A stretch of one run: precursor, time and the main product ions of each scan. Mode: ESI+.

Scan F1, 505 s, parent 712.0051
M/Z        Abundance
=====================
117.096    100
175.137    97
233.180    41
709.434    38
157.125    36
447.295    36
115.080    33
419.228    31
477.271    30
108.091    29
389.253    28
313.200    27
186.129    25
147.069    25

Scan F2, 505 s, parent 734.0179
M/Z        Abundance
=====================
117.096    100
175.138    97
730.496    54
233.180    52
115.080    46
306.282    37
186.128    34
157.124    32
87.050     31
463.251    31
103.045    28
389.254    27
447.294    26
695.418    23

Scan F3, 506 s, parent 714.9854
M/Z        Abundance
=====================
117.096    100
175.137    63
186.127    35
709.436    34
233.178    34
389.252    32
651.390    28
103.044    27
313.202    27
477.274    27
447.292    26
535.312    25
157.107    25
593.355    24

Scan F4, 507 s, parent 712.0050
M/Z        Abundance
=====================
117.095    100
709.435    69
233.177    68
708.474    67
175.137    62
103.044    61
157.127    56
157.109    49
447.293    48
99.086     45
535.311    44
651.390    44
115.080    43
186.128    42

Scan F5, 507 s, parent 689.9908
M/Z        Abundance
=====================
117.096    100
175.138    49
103.044    34
115.081    32
233.177    31
161.086    23
607.373    23
433.245    21
665.422    20
108.092    17
157.126    17
389.257    16
313.203    15
371.245    15

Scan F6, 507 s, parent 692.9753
M/Z        Abundance
=====================
175.137    100
117.096    80
549.326    64
157.107    56
389.252    55
157.127    54
103.041    54
433.245    53
233.180    52
87.050     52
691.473    51
99.085     50
665.411    48
313.207    42

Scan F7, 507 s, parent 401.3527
M/Z        Abundance
=====================
137.064    100
177.096    23
191.110    11
138.067    9
163.080    8
151.078    6
109.070    5
178.100    4
121.069    2
192.116    2
164.084    2

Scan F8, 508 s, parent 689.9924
M/Z        Abundance
=====================
117.095    100
175.138    65
233.180    39
115.080    38
103.043    32
433.246    30
607.373    28
687.436    26
99.084     25
549.326    24
491.281    24
89.065     20
389.249    18
447.286    18

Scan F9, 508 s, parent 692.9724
M/Z        Abundance
=====================
117.096    100
175.137    75
447.296    47
133.091    46
389.254    44
103.045    43
549.325    39
433.248    38
689.456    33
233.178    30
607.370    30
371.251    28
491.287    27
108.091    26

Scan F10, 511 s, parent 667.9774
M/Z        Abundance
=====================
117.096    100
175.136    91
665.098    66
665.433    65
664.767    58
233.178    52
389.253    49
665.478    48
563.346    39
447.261    36
389.216    35
157.126    34
447.290    34
115.082    33

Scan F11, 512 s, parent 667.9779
M/Z        Abundance
=====================
665.099    100
175.138    75
664.768    75
117.096    72
665.437    43
108.092    38
447.295    36
447.260    35
117.058    34
621.389    28
563.337    27
233.179    27
664.454    27
664.954    24

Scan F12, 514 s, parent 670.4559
M/Z        Abundance
=====================
117.096    100
175.137    84
621.387    55
505.302    44
563.342    40
117.059    34
447.298    34
233.178    32
429.285    32
108.091    31
115.083    31
131.075    30
641.449    27
641.955    27

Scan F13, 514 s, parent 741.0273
M/Z        Abundance
=====================
117.096    100
175.136    94
157.127    50
233.179    41
87.050     32
99.086     31
447.295    30
103.044    28
115.080    26
389.255    26
108.091    24
651.391    23
186.128    21
737.495    18

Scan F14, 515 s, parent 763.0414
M/Z        Abundance
=====================
117.096    100
175.137    63
233.177    50
157.127    28
637.378    27
695.415    25
99.085     25
389.250    24
186.127    22
447.298    20
753.461    20
103.045    18
759.504    18
87.050     16

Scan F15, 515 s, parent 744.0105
M/Z        Abundance
=====================
117.096    100
175.138    58
186.128    43
389.253    43
709.434    41
447.297    31
157.107    31
115.081    30
233.180    28
593.343    28
651.396    27
477.268    25
157.126    25
99.085     24

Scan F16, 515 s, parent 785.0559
M/Z        Abundance
=====================
781.531    100
175.137    64
117.096    49
782.031    46
781.022    42
233.180    32
133.091    26
99.085     25
157.128    22
115.081    21
389.252    20
157.107    19
782.528    19
739.444    19

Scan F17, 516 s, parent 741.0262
M/Z        Abundance
=====================
117.095    100
175.136    95
233.179    61
103.043    50
99.086     49
389.251    38
157.125    36
108.092    34
186.128    33
447.298    29
651.390    24
313.202    24
535.310    23
147.069    23

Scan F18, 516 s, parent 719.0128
M/Z        Abundance
=====================
117.096    100
175.137    59
233.179    36
157.127    28
115.080    26
186.128    26
389.254    24
607.363    23
447.294    22
549.332    22
108.092    22
99.083     16
87.050     16
375.204    15

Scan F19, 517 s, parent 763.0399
M/Z        Abundance
=====================
759.512    100
117.096    84
175.138    73
233.178    65
760.017    47
87.049     46
115.082    45
108.091    42
99.087     41
157.127    39
447.291    36
157.109    33
760.515    32
186.126    31

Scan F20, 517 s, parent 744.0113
M/Z        Abundance
=====================
175.137    100
117.097    100
447.297    77
157.129    72
651.398    66
389.253    65
709.432    65
99.085     61
505.337    56
233.177    54
371.242    47
313.203    46
477.273    43
331.211    41

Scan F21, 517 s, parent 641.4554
M/Z        Abundance
=====================
175.138    100
117.096    96
389.251    71
505.336    69
447.293    65
563.382    60
157.124    51
621.422    49
233.182    46
313.203    39
331.210    34
371.242    26
506.341    25
390.251    22

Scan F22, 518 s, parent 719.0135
M/Z        Abundance
=====================
117.096    100
175.137    91
233.179    62
433.243    37
115.080    37
103.045    34
157.126    33
186.129    30
549.334    28
607.371    27
491.287    27
389.257    26
447.299    24
313.204    23

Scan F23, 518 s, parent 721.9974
M/Z        Abundance
=====================
175.138    100
117.096    95
233.178    63
665.404    55
186.128    54
99.085     53
433.242    51
133.090    50
491.286    49
157.127    47
549.329    42
375.201    42
331.211    37
103.043    34

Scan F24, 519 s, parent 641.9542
M/Z        Abundance
=====================
447.295    100
117.096    95
505.338    86
389.254    69
563.380    68
175.137    67
331.213    51
186.128    48
233.178    38
157.128    34
313.203    34
506.342    31
390.256    29
621.416    28

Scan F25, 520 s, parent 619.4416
M/Z        Abundance
=====================
117.097    100
447.295    69
175.135    61
389.254    48
540.012    48
133.090    42
115.081    40
481.260    40
233.179    34
597.341    34
87.050     33
157.125    32
505.332    31
89.064     29

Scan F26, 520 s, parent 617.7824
M/Z        Abundance
=====================
447.294    100
175.137    77
117.097    65
177.118    57
233.176    50
87.049     49
108.091    48
133.089    48
157.126    46
389.253    46
540.008    45
505.336    44
99.085     37
481.258    36

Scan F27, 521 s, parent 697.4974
M/Z        Abundance
=====================
117.096    100
175.137    69
133.092    48
447.259    41
233.177    41
389.257    39
447.294    38
117.060    34
157.126    34
99.087     32
679.424    31
389.218    30
89.065     30
505.339    28

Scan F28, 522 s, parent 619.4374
M/Z        Abundance
=====================
117.095    100
447.294    63
133.090    48
389.247    45
175.137    44
540.008    44
331.214    40
505.330    36
313.201    28
563.370    27
99.086     26
87.050     25
448.298    23
186.129    23

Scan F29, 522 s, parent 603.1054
M/Z        Abundance
=====================
117.096    100
175.134    90
505.340    82
389.258    66
99.086     65
133.090    62
437.238    60
447.296    56
553.322    55
601.395    44
331.211    42
177.119    41
157.127    37
491.312    37

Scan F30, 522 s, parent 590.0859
M/Z        Abundance
=====================
447.292    100
175.137    86
117.096    70
389.254    65
313.200    62
133.090    60
505.336    59
567.331    51
89.066     50
393.214    50
177.116    39
115.076    38
451.251    36
87.049     35

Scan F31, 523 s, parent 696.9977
M/Z        Abundance
=====================
175.137    100
117.095    89
447.259    46
233.179    44
621.382    40
117.060    35
505.299    34
563.338    33
99.084     33
157.126    31
186.128    30
389.250    29
115.079    26
371.244    24

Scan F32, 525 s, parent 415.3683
M/Z        Abundance
=====================
151.079    100
191.111    20
152.082    10
123.084    7
184.899    4
177.094    4
192.114    3
165.092    3

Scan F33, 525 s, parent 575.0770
M/Z        Abundance
=====================
447.297    100
117.096    87
175.138    66
505.331    65
313.200    56
331.210    48
389.252    46
87.050     46
523.316    41
349.184    39
371.241    38
233.178    30
465.272    30
563.378    29

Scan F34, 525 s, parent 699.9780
M/Z        Abundance
=====================
117.096    100
175.138    85
447.292    83
389.254    83
505.301    70
563.358    64
331.212    64
670.459    56
157.129    53
157.108    52
117.059    49
621.380    45
621.430    39
679.435    39

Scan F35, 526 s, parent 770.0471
M/Z        Abundance
=====================
117.095    100
175.138    61
233.177    40
389.254    35
157.126    32
186.128    29
767.472    28
103.044    27
709.435    27
115.080    26
477.269    25
651.392    24
99.086     23
447.297    21

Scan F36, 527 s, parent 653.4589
M/Z        Abundance
=====================
117.097    100
133.090    74
175.137    63
233.177    49
115.081    45
89.066     36
99.085     33
87.051     31
177.120    28
525.291    27
447.290    27
349.189    26
389.250    25
535.343    24

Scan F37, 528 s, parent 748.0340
M/Z        Abundance
=====================
117.095    100
175.137    70
745.180    60
745.515    58
744.844    52
157.127    46
99.085     42
233.178    42
186.129    37
433.240    36
447.294    35
723.448    30
108.092    28
389.254    26

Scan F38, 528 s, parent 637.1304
M/Z        Abundance
=====================
175.136    100
133.091    83
117.095    67
89.067     56
635.406    49
115.081    45
447.299    35
99.085     32
87.050     31
371.240    30
313.202    30
157.127    29
389.251    26
505.335    26

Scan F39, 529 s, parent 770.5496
M/Z        Abundance
=====================
117.096    100
175.136    60
233.179    49
115.080    43
389.258    38
767.475    35
157.128    32
99.086     31
186.128    30
651.392    29
103.043    28
419.223    26
313.203    26
157.110    24

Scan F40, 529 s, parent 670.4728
M/Z        Abundance
=====================
389.254    100
447.294    87
117.095    74
621.419    66
505.340    65
175.137    64
563.377    56
233.177    41
157.106    34
622.426    33
313.202    30
186.129    29
99.087     25
331.213    25

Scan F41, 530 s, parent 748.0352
M/Z        Abundance
=====================
745.179    100
175.137    67
117.096    67
744.852    53
745.515    53
389.256    37
745.861    35
108.092    31
233.180    26
186.128    25
157.104    25
103.045    24
723.447    23
665.409    23

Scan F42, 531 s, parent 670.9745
M/Z        Abundance
=====================
117.096    100
389.253    78
175.137    75
447.293    71
505.337    71
563.382    47
621.418    45
669.437    40
186.128    35
313.200    35
448.303    29
233.178    29
331.213    27
506.339    23

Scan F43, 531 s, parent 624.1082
M/Z        Abundance
=====================
622.028    100
117.096    16
447.295    14
175.137    14
540.009    11
505.335    9
389.255    9
133.091    8
115.079    8
611.359    8
89.063     8
563.374    7
621.416    6
553.323    6

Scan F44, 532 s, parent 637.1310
M/Z        Abundance
=====================
117.096    100
447.294    85
505.333    77
175.137    75
389.252    46
563.376    45
115.082    42
233.175    36
634.748    34
597.347    32
157.126    31
539.302    31
177.118    30
621.420    28

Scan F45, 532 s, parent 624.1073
M/Z        Abundance
=====================
622.031    100
117.096    23
447.295    17
175.136    16
133.091    14
540.006    12
437.235    11
389.252    10
115.080    10
233.179    10
611.363    9
87.050     8
331.211    8
505.333    7

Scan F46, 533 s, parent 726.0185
M/Z        Abundance
=====================
117.096    100
175.137    82
389.253    45
115.081    32
157.108    32
233.178    32
117.059    32
447.297    32
389.221    31
157.125    30
447.262    28
108.090    26
87.050     26
99.086     25

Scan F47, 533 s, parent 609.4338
M/Z        Abundance
=====================
117.096    100
175.138    85
389.250    83
447.291    65
133.092    57
505.337    43
313.203    40
233.179    40
567.343    37
393.213    35
115.081    33
563.379    32
177.115    32
371.248    25

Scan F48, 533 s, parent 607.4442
M/Z        Abundance
=====================
117.095    100
447.297    89
175.138    75
389.253    68
393.213    63
133.090    58
157.127    53
233.178    46
505.338    42
313.202    37
567.341    35
451.253    33
605.385    30
498.312    29

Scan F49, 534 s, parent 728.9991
M/Z        Abundance
=====================
175.137    100
117.096    93
157.128    78
389.253    75
233.179    65
447.293    61
313.203    61
621.402    51
563.352    51
505.333    49
99.085     45
331.210    40
679.433    40
389.221    39

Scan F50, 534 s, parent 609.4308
M/Z        Abundance
=====================
117.096    100
389.251    82
505.335    70
175.137    66
563.379    63
447.293    60
567.341    56
133.091    51
393.217    49
331.214    47
313.200    43
115.080    41
509.295    37
371.239    37

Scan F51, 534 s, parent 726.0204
M/Z        Abundance
=====================
117.095    100
175.138    87
157.128    39
115.081    36
389.254    36
233.180    33
679.428    31
505.332    30
99.086     28
117.060    28
722.495    27
108.091    25
87.049     24
313.204    23

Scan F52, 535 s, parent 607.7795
M/Z        Abundance
=====================
389.254    100
447.296    77
117.096    71
563.384    65
175.136    59
313.200    56
505.336    49
177.117    41
233.180    41
87.050     40
393.209    40
331.209    40
133.091    39
157.128    38

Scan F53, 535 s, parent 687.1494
M/Z        Abundance
=====================
117.096    100
133.091    93
175.135    71
99.085     53
177.117    49
89.064     46
115.080    38
233.179    31
463.287    28
157.127    26
144.084    26
683.421    25
684.431    23
623.401    23

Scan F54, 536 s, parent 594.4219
M/Z        Abundance
=====================
117.096    100
389.252    81
447.294    76
175.136    64
505.335    62
523.312    53
581.357    51
313.201    44
349.186    42
233.177    42
133.090    38
331.212    38
563.369    31
407.229    29

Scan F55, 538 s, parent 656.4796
M/Z        Abundance
=====================
117.096    100
133.091    90
175.137    46
177.118    41
447.290    32
115.079    31
157.128    31
389.249    31
87.050     29
99.085     29
89.066     28
233.178    27
144.081    24
477.307    23

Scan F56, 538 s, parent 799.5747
M/Z        Abundance
=====================
117.096    100
175.137    80
115.081    58
157.126    43
99.085     41
233.177    40
157.112    32
389.251    32
419.227    28
767.476    27
87.049     27
505.332    24
593.353    24
651.389    23

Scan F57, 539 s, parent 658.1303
M/Z        Abundance
=====================
117.096    100
133.091    85
175.139    82
115.080    50
447.293    41
389.249    41
99.087     39
89.066     38
157.126    37
177.116    31
233.179    27
87.053     26
144.081    26
655.387    25

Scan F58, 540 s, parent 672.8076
M/Z        Abundance
=====================
670.455    100
117.095    76
175.136    66
670.958    64
133.091    51
389.252    44
447.297    43
177.116    35
563.375    33
233.178    32
525.291    31
505.334    30
583.329    23
313.202    22

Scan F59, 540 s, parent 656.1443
M/Z        Abundance
=====================
117.095    100
175.138    56
447.295    54
157.127    41
133.090    38
177.116    37
115.081    35
505.328    35
233.176    34
389.251    30
99.084     29
654.415    25
621.422    23
597.346    23

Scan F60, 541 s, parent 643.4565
M/Z        Abundance
=====================
117.096    100
175.137    55
133.090    45
115.080    41
99.086     38
157.126    34
89.066     33
87.049     32
177.119    29
389.251    28
108.091    23
233.178    22
563.387    21
447.303    20

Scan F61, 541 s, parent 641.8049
M/Z        Abundance
=====================
117.096    100
175.137    89
133.090    58
505.334    56
177.116    56
389.249    47
447.294    44
87.049     44
157.127    42
639.403    41
99.085     40
233.178    40
621.416    39
563.380    33

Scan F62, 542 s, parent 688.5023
M/Z        Abundance
=====================
117.096    100
175.138    53
505.338    52
447.293    50
389.252    48
233.179    39
563.377    36
108.092    34
679.460    32
157.126    28
99.086     28
115.080    27
87.050     24
621.421    23

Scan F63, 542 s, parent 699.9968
M/Z        Abundance
=====================
117.095    100
447.296    98
505.336    91
389.255    75
563.375    69
698.449    65
621.419    57
175.136    47
679.462    41
233.178    40
99.085     34
331.213    32
115.080    32
698.115    30

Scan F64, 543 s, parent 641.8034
M/Z        Abundance
=====================
133.091    100
175.137    98
117.097    88
389.254    74
447.292    70
563.377    64
505.332    56
639.744    54
621.422    52
437.241    50
639.415    47
611.367    37
491.304    36
495.279    35

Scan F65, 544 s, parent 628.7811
M/Z        Abundance
=====================
355.072    100
223.067    64
299.065    63
285.013    44
356.073    35
225.047    28
371.104    27
359.030    26
357.069    20
300.066    16
117.095    16
133.090    13
224.070    12
505.336    12

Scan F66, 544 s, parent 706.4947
M/Z        Abundance
=====================
117.096    100
133.091    93
175.137    75
157.128    49
115.080    43
177.116    41
233.178    39
89.065     38
99.085     35
87.049     31
565.359    30
670.456    29
377.218    25
221.143    23

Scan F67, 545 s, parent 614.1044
M/Z        Abundance
=====================
355.072    100
175.136    76
389.254    72
133.091    68
117.096    68
356.072    62
447.296    57
285.012    55
505.334    48
115.080    45
233.176    43
223.066    42
371.103    41
177.118    39

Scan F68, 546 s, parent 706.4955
M/Z        Abundance
=====================
117.096    100
133.090    73
175.137    68
157.127    45
233.177    34
177.116    34
115.080    28
393.209    27
184.079    27
89.066     24
99.086     23
188.107    23
319.176    22
447.295    22

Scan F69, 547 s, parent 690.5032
M/Z        Abundance
=====================
117.096    100
175.138    78
133.091    58
157.127    49
89.065     47
233.179    43
115.080    42
99.085     42
177.118    41
447.288    30
87.051     27
621.419    26
688.780    25
389.252    24

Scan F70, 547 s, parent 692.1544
M/Z        Abundance
=====================
117.097    100
175.137    84
133.090    50
115.080    46
87.050     42
99.085     38
157.126    36
177.116    34
447.296    30
477.304    25
144.082    24
233.181    23
563.380    23
505.329    23

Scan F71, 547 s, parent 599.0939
M/Z        Abundance
=====================
117.096    100
175.138    60
389.254    60
505.335    43
133.091    41
447.292    41
595.366    40
563.376    32
115.080    28
157.127    24
371.243    23
454.289    23
331.210    23
177.118    23

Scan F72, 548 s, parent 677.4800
M/Z        Abundance
=====================
175.136    100
117.096    92
133.090    86
157.128    52
177.115    50
87.050     47
99.086     46
233.180    38
389.245    36
115.080    34
144.081    30
377.218    28
623.406    28
609.385    26

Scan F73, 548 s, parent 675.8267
M/Z        Abundance
=====================
117.096    100
175.137    94
177.117    58
99.086     55
133.090    50
157.127    39
233.179    37
115.080    34
89.066     31
507.319    27
447.290    25
449.275    25
667.425    24
477.304    24

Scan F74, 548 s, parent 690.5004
M/Z        Abundance
=====================
133.090    100
117.095    82
175.137    81
688.449    68
89.065     66
115.079    60
233.178    58
177.117    53
99.085     49
505.338    42
87.050     41
313.206    41
447.293    40
389.252    37

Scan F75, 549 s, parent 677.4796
M/Z        Abundance
=====================
117.096    100
175.137    94
133.090    80
89.065     64
99.086     47
87.049     45
115.081    45
157.128    43
233.180    42
177.118    40
305.161    29
419.263    29
505.334    27
435.262    27

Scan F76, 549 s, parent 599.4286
M/Z        Abundance
=====================
117.096    100
447.296    75
175.136    69
389.251    63
505.335    47
563.380    46
595.365    43
479.283    36
331.211    35
99.086     34
421.243    32
87.049     27
157.126    26
448.298    26

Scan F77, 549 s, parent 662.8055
M/Z        Abundance
=====================
117.095    100
133.091    91
175.137    60
177.116    50
115.081    45
157.127    44
521.331    35
87.049     31
623.397    30
595.370    30
99.085     30
377.216    29
449.278    29
233.177    28

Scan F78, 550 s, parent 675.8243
M/Z        Abundance
=====================
117.096    100
133.090    65
175.138    63
177.117    39
99.086     33
87.049     30
389.252    29
115.081    29
157.127    29
233.179    28
89.065     27
505.335    25
447.291    23
673.434    21

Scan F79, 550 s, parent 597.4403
M/Z        Abundance
=====================
595.383    100
389.253    70
505.336    62
447.296    49
117.097    47
331.210    39
595.725    38
175.139    37
313.204    35
305.161    33
563.379    32
133.091    32
390.255    29
595.635    29

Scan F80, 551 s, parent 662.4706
M/Z        Abundance
=====================
117.096    100
133.091    77
175.138    76
99.086     48
115.081    47
157.127    40
233.177    38
389.250    36
177.116    35
89.065     33
447.292    28
433.275    23
581.350    23
621.419    23

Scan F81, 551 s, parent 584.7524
M/Z        Abundance
=====================
117.095    100
301.158    86
389.254    85
447.293    81
175.136    63
505.332    49
377.219    46
319.178    45
563.378    45
331.207    43
115.080    42
299.140    40
551.336    36
490.312    34

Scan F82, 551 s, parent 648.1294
M/Z        Abundance
=====================
133.091    100
117.096    89
175.137    87
99.085     43
157.125    40
115.081    36
89.066     35
447.294    34
505.334    31
507.318    31
177.117    30
563.375    29
87.050     29
645.092    28

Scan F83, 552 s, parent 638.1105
M/Z        Abundance
=====================
635.088    100
634.753    74
635.421    60
117.096    53
87.049     39
635.758    28
175.136    25
133.089    19
447.288    18
115.080    17
505.335    17
99.087     15
177.116    14
621.420    14

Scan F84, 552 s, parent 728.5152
M/Z        Abundance
=====================
447.296    100
117.096    92
505.336    77
389.252    67
175.136    65
621.417    57
563.378    56
679.462    39
157.127    37
233.178    35
186.129    35
331.211    28
157.107    27
313.203    26

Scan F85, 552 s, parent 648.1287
M/Z        Abundance
=====================
117.096    100
175.138    71
133.090    66
157.128    55
115.079    53
87.049     40
447.296    39
233.176    39
177.116    37
623.402    37
505.338    35
389.245    33
99.086     32
625.384    30

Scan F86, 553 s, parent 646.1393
M/Z        Abundance
=====================
117.096    100
175.137    81
99.086     60
447.296    58
389.252    50
233.178    49
133.092    47
115.080    46
87.050     45
157.127    40
177.115    39
643.416    38
643.166    37
625.378    33

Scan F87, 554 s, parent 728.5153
M/Z        Abundance
=====================
117.096    100
447.294    94
505.337    72
389.254    71
175.138    67
563.377    62
621.420    59
679.459    53
157.127    36
99.086     34
186.128    33
233.179    32
157.108    32
331.213    29

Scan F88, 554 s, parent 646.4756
M/Z        Abundance
=====================
117.097    100
175.138    76
133.090    60
563.378    47
447.292    46
389.251    41
505.333    40
177.117    37
621.419    37
625.382    34
393.211    33
233.178    30
115.080    28
89.064     28

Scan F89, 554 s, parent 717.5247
M/Z        Abundance
=====================
117.096    100
175.137    56
389.254    54
157.126    37
505.336    36
563.381    34
621.412    33
115.080    33
99.085     30
447.295    28
108.091    23
233.178    23
87.050     22
679.460    22

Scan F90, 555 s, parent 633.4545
M/Z        Abundance
=====================
117.096    100
175.137    56
505.335    41
133.091    38
447.293    38
177.117    32
389.246    31
631.900    29
563.378    28
535.345    25
89.066     25
115.080    24
621.417    23
349.182    22

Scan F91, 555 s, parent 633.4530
M/Z        Abundance
=====================
117.096    100
175.137    59
133.090    48
505.334    47
447.291    46
87.050     44
389.249    44
621.421    33
349.187    33
233.179    31
563.374    31
313.200    25
177.117    25
407.225    24

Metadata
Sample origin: Mus musculus
Instrument: impact
Method: LC-MS C18 positive ESI, maXis Impact
Health: healthy
Time: day 0 post-infection
Treatment: uninfected control
Infection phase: pre
Extract: 50% methanol
Latitude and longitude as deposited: 32.84 N, 117.26 W
Material: feces
